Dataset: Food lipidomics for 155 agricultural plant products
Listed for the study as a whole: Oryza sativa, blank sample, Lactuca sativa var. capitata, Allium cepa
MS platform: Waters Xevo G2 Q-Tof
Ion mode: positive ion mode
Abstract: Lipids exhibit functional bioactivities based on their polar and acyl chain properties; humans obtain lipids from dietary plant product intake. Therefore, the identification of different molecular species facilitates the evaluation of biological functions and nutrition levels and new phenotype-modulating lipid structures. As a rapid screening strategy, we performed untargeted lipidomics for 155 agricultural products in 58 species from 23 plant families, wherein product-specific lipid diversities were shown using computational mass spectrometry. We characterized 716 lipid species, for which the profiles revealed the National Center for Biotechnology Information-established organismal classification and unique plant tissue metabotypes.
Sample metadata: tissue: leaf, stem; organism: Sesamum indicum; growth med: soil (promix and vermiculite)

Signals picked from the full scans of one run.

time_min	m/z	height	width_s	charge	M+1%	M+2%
8.83	865.796	3.3e2	3	-	-	-
8.83	158.154	2.9e2	3	-	-	-
8.83	892.818	8.2e2	2	-	-	-
8.83	1111.750	8.2e2	5	1	86	-
8.83	219.174	3.2e2	2	-	-	-
8.83	1567.469	3.1e2	5	-	-	-
8.83	1037.916	3.1e2	5	-	-	-
8.84	756.538	6.9e2	1	-	-	-
8.84	190.957	5.3e2	3	-	-	-
8.84	1050.920	5.3e2	2	-	-	-
8.84	950.812	5.0e2	3	-	-	-
8.84	855.739	4.7e2	3	-	-	-
8.84	1138.965	4.1e2	3	-	-	-
8.84	1027.837	4.1e2	7	-	-	-
8.85	171.151	6.5e2	3	-	-	-
8.85	969.853	4.4e2	2	-	-	-
8.85	895.551	3.8e2	1	-	-	-
8.85	1170.970	6.7e2	3	-	-	-
8.85	1092.940	5.1e2	2	1	50	45
8.85	893.824	4.9e2	6	-	-	-
8.85	1036.898	4.1e2	6	-	-	-
8.85	1171.949	3.0e2	4	-	-	-
8.86	1005.859	1.1e3	5	-	-	-
8.86	1050.901	7.5e2	5	-	-	-
8.86	891.792	4.8e2	4	-	-	-
8.86	864.786	3.6e2	5	-	-	-
8.87	383.368	8.6e2	7	-	-	-
8.87	853.782	6.1e2	3	-	-	-
8.87	1028.841	3.5e2	4	-	-	-
8.87	1020.865	3.4e2	4	-	-	-
8.88	1004.860	8.8e2	6	-	-	-
8.88	1113.758	8.4e2	5	1	78	-
8.88	188.961	6.4e2	9	-	-	-
8.88	838.794	4.5e2	5	-	-	-
8.89	790.733	1.0e3	3	1	60	-
8.89	904.836	5.9e2	4	-	-	-
8.89	897.557	5.2e2	3	-	-	-
8.89	892.521	3.6e2	5	-	-	-
8.90	1005.838	8.4e2	3	1	55	-
8.90	881.777	4.3e2	5	-	-	-
